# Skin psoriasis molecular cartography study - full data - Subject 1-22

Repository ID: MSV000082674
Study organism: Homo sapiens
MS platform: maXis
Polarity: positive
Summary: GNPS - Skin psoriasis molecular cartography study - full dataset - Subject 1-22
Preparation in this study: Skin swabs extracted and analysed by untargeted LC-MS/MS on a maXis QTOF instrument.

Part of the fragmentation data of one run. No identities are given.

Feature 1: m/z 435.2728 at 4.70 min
<pre>
109.0678, 1
131.0784, 1
153.0973, 1
172.1149, 1
189.1197, 2
191.1863, 1
199.1043, 1
207.1362, 1
209.0778, 1
213.1105, 1
225.1286, 1
227.1295, 3
237.1405, 1
245.1362, 2
247.1307, 1
269.1479, 1
293.2102, 1
295.2287, 1
381.2274, 2
399.2389, 5
400.2466, 1
415.2335, 3
417.2608, 2
417.2871, 2
419.2376, 1
433.2196, 4
433.2571, 17
435.2700, 100
</pre>

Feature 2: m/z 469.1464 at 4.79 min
<pre>
97.0667, 6
111.0516, 4
135.0814, 6
183.0995, 7
183.1458, 5
187.1474, 5
193.1219, 4
207.1006, 5
229.1580, 5
253.1609, 5
265.1472, 5
267.1438, 5
267.1886, 4
277.0723, 5
293.1754, 9
295.2082, 4
297.1783, 5
352.2974, 8
417.2675, 7
433.2739, 4
435.2769, 8
435.3189, 5
451.2346, 6
452.2834, 4
453.2789, 4
466.2797, 5
467.2602, 13
469.1467, 100
</pre>

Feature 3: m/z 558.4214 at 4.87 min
<pre>
115.0737, 6
117.0897, 38
167.1089, 3
175.1339, 22
211.1648, 3
217.1410, 4
219.1811, 3
227.1619, 5
233.1753, 17
251.1880, 3
291.2182, 9
335.1764, 5
361.1913, 3
367.2640, 5
469.3318, 4
489.3459, 3
503.3119, 4
523.3214, 8
523.3619, 4
525.3159, 4
540.3077, 3
541.3036, 5
541.3956, 61
542.3929, 23
543.3939, 8
555.2797, 6
556.2789, 7
558.4202, 100
</pre>

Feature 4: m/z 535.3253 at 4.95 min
<pre>
95.0486, 7
104.1057, 7
184.0736, 20
189.1197, 5
225.1452, 7
227.1275, 9
237.1175, 5
259.2132, 5
309.1630, 5
333.1617, 7
335.1886, 9
337.1951, 5
377.2453, 9
419.2416, 14
433.2603, 9
437.2594, 9
473.6959, 5
477.2824, 9
478.2865, 10
499.3103, 6
517.2705, 7
517.3185, 6
518.3247, 22
519.3337, 7
532.3623, 9
533.3047, 51
533.3859, 6
535.3246, 100
</pre>

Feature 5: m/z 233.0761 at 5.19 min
<pre>
116.0025, 5
123.1167, 5
137.0249, 4
141.0889, 4
143.0129, 7
158.0693, 5
169.1201, 4
175.0988, 6
197.1214, 9
199.0957, 4
201.1172, 2
211.1224, 2
217.1048, 28
217.1454, 6
228.0107, 8
233.0776, 100
</pre>

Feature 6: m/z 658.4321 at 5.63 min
<pre>
189.1078, 3
227.1275, 5
278.2823, 9
288.2650, 2
290.2834, 2
306.2781, 3
308.2948, 48
309.2979, 12
326.3045, 17
327.3075, 3
337.1031, 5
338.1042, 2
344.3156, 100
345.2156, 2
345.3200, 21
346.3210, 2
397.2241, 4
415.2324, 5
469.2418, 6
621.3261, 2
639.3383, 4
</pre>

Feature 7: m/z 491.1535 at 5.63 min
<pre>
99.0777, 5
105.0333, 18
116.0347, 3
117.0882, 4
127.1110, 3
135.0789, 3
149.0565, 22
189.1137, 6
197.0076, 8
201.1712, 3
215.0196, 6
249.0430, 3
273.0758, 5
285.0627, 7
327.2386, 3
334.0952, 100
335.0973, 8
371.0829, 8
389.0930, 4
438.2991, 4
453.3294, 4
473.3612, 6
475.1102, 18
476.1106, 4
488.3287, 16
489.2801, 12
489.3059, 11
489.3344, 15
</pre>

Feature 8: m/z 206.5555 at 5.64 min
<pre>
98.9789, 5
105.0318, 100
106.0371, 6
107.0813, 5
110.0902, 8
160.9869, 6
163.1476, 6
171.0984, 6
178.7955, 7
178.9994, 11
188.0486, 6
188.0970, 5
191.1364, 7
195.0510, 13
197.0102, 12
</pre>

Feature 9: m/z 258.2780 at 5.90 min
<pre>
91.0840, 5
93.0701, 3
95.0832, 8
98.1022, 4
109.1019, 4
113.0966, 7
125.1328, 3
133.1012, 7
161.1290, 4
162.0068, 5
163.1115, 4
167.0704, 7
171.1015, 4
179.0953, 5
181.0967, 4
193.1929, 5
197.2104, 5
203.1784, 7
207.1022, 3
207.1349, 10
213.0817, 4
213.1585, 5
217.1634, 4
221.1864, 7
225.1502, 5
242.2089, 10
256.2985, 4
258.2783, 100
</pre>

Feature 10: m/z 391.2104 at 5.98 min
<pre>
95.0858, 6
99.0810, 4
101.0589, 5
123.0791, 4
124.1235, 4
145.0669, 4
149.1316, 5
155.1009, 4
183.1142, 4
191.0741, 4
192.1012, 4
215.1762, 4
217.1132, 5
227.2041, 5
229.1397, 4
254.2495, 4
255.1853, 4
263.2353, 5
275.1754, 4
311.2555, 100
312.2574, 22
313.2577, 5
334.2067, 4
355.2499, 8
375.2520, 5
383.1891, 4
389.2495, 35
389.3374, 5
</pre>

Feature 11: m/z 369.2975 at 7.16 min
<pre>
101.0494, 1
106.0859, 1
115.0761, 1
117.0896, 2
121.0758, 1
121.1007, 1
123.0809, 1
123.1146, 1
133.1021, 2
134.0702, 1
137.1306, 1
142.9396, 2
143.0901, 1
157.1229, 2
159.1157, 2
176.1410, 1
185.1325, 1
268.2578, 1
324.3229, 2
325.3184, 1
329.1908, 2
331.2198, 2
338.2813, 1
355.2806, 1
367.1947, 2
367.2802, 1
367.3271, 1
369.2960, 100
</pre>

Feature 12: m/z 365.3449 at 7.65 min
<pre>
89.0606, 10
107.0695, 2
133.0853, 13
151.0957, 62
152.0987, 3
285.2756, 4
347.3155, 100
348.3197, 24
349.3192, 4
</pre>

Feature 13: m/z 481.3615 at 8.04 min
<pre>
87.0423, 1
89.0612, 1
107.0653, 1
111.0128, 1
111.0423, 1
115.0787, 1
123.0860, 1
133.0846, 3
157.1224, 1
162.1373, 1
177.1151, 1
189.1083, 1
209.0792, 1
233.1778, 1
239.1510, 2
283.1778, 1
347.3109, 1
411.3033, 1
435.3722, 3
446.3366, 1
449.3851, 1
463.3983, 3
464.3913, 2
465.3461, 2
466.3376, 1
479.2346, 1
479.3450, 9
481.3631, 100
</pre>

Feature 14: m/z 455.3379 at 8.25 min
<pre>
91.0549, 4
120.0893, 3
133.9714, 3
137.0579, 3
137.1344, 5
139.1104, 4
171.1188, 3
175.1474, 4
183.1375, 3
191.1820, 5
217.1581, 5
219.1673, 4
247.1648, 4
283.1721, 3
297.2221, 7
298.2210, 3
347.2616, 5
377.3186, 3
381.2965, 7
385.2307, 5
386.2617, 4
397.2729, 3
437.3745, 4
439.3516, 4
453.2198, 4
453.2930, 12
453.3321, 14
455.3353, 100
</pre>

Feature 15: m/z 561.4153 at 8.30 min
<pre>
81.0320, 8
99.0803, 43
101.0963, 12
115.0742, 20
117.0903, 44
118.0951, 4
157.1219, 100
158.1252, 14
159.1340, 4
175.1325, 38
177.1167, 4
206.1369, 10
215.1630, 28
233.1727, 39
264.1808, 6
273.2050, 6
291.2162, 17
295.1836, 4
331.2495, 10
349.2562, 10
353.2298, 6
371.2402, 9
389.2858, 5
407.3013, 6
429.2827, 8
527.3571, 5
559.3984, 8
559.5138, 6
</pre>

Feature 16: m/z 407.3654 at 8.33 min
<pre>
95.0852, 8
109.1009, 15
119.0825, 9
135.1162, 11
137.1321, 11
145.0968, 6
147.1155, 6
149.1298, 8
159.1188, 8
161.1352, 6
162.1333, 6
164.1516, 7
173.1304, 8
175.1477, 9
177.1657, 14
179.1745, 9
187.1483, 6
189.1621, 8
193.1948, 6
201.1618, 13
213.1619, 6
215.1739, 7
217.1924, 6
269.2258, 10
283.2395, 6
297.2580, 11
337.2844, 8
407.3669, 100
</pre>

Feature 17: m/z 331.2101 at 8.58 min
<pre>
87.0337, 2
91.0533, 2
99.0613, 1
101.0592, 1
105.0292, 1
106.0357, 2
107.9619, 2
117.0728, 4
141.1077, 3
149.0605, 31
153.0975, 2
175.1123, 2
183.0998, 1
203.1770, 2
209.1236, 4
219.8625, 1
230.9086, 2
251.2239, 1
255.2088, 1
274.9995, 1
283.2670, 1
313.2874, 2
314.2697, 1
315.1248, 1
329.1175, 1
329.1470, 4
329.1945, 5
331.2101, 100
</pre>

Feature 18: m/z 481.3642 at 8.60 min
<pre>
95.0812, 6
107.0862, 4
117.0807, 3
117.0914, 4
127.0744, 3
133.0848, 3
155.1763, 3
164.1193, 3
166.1256, 3
193.1534, 3
197.1152, 3
201.1737, 4
209.1176, 4
213.0318, 3
227.2020, 3
257.2278, 3
267.2672, 4
285.1869, 3
311.3044, 3
341.2672, 4
383.2747, 4
424.2663, 3
461.3609, 3
463.3674, 3
465.3405, 4
478.3575, 10
479.3495, 36
481.3640, 100
</pre>

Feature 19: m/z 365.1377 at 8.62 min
<pre>
97.1046, 2
105.0352, 4
115.0729, 4
125.0931, 3
128.0728, 4
149.0224, 3
151.0984, 3
157.1200, 3
158.1220, 4
175.1313, 3
177.0849, 2
179.1801, 4
191.1362, 2
213.1100, 2
247.1188, 3
345.3499, 3
347.1906, 2
347.3131, 3
349.2201, 2
349.2548, 12
350.2919, 2
361.0666, 2
361.1289, 2
363.1705, 3
363.2159, 4
363.2614, 2
363.3295, 2
365.1337, 100
</pre>

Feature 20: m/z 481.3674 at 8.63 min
<pre>
111.0834, 4
117.0291, 4
121.0878, 4
134.0851, 3
135.1017, 3
139.1371, 3
177.1463, 4
185.0523, 4
194.2056, 4
209.1159, 4
223.1294, 3
233.1777, 8
233.2366, 3
277.1003, 5
281.2429, 4
311.2892, 4
383.2684, 7
407.3706, 4
413.2656, 3
416.1691, 3
436.4214, 6
465.3429, 5
466.3546, 5
475.3706, 4
478.2906, 3
478.3594, 13
479.3565, 33
481.3641, 100
</pre>

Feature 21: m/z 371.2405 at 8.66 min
<pre>
91.0573, 3
111.0803, 3
129.1356, 2
137.0605, 3
147.0789, 3
149.0574, 5
151.1462, 3
159.1331, 2
175.1291, 2
217.9239, 2
227.1228, 2
255.1554, 2
265.2524, 3
268.2639, 4
283.1646, 2
295.1593, 2
305.2570, 2
309.2092, 2
313.2090, 2
329.1884, 6
330.1985, 2
335.3307, 2
352.3590, 3
353.3145, 3
369.2614, 4
369.3274, 6
369.4231, 5
371.2395, 100
</pre>

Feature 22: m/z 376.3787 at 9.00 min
<pre>
85.1015, 4
89.0614, 12
101.0575, 2
107.0705, 95
108.0709, 5
115.0756, 2
135.0403, 2
139.1571, 2
155.1791, 3
319.2291, 2
359.3516, 100
360.3553, 24
361.3547, 3
376.3742, 3
</pre>

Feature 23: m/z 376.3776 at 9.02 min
<pre>
85.1040, 4
89.0576, 6
107.0317, 3
107.0695, 95
108.0753, 11
108.0951, 3
127.0339, 3
147.1168, 3
156.1840, 3
161.1350, 3
193.0866, 4
212.2452, 3
253.2864, 3
297.3300, 3
320.1190, 2
359.3526, 100
359.9975, 2
360.3562, 17
374.2058, 2
</pre>
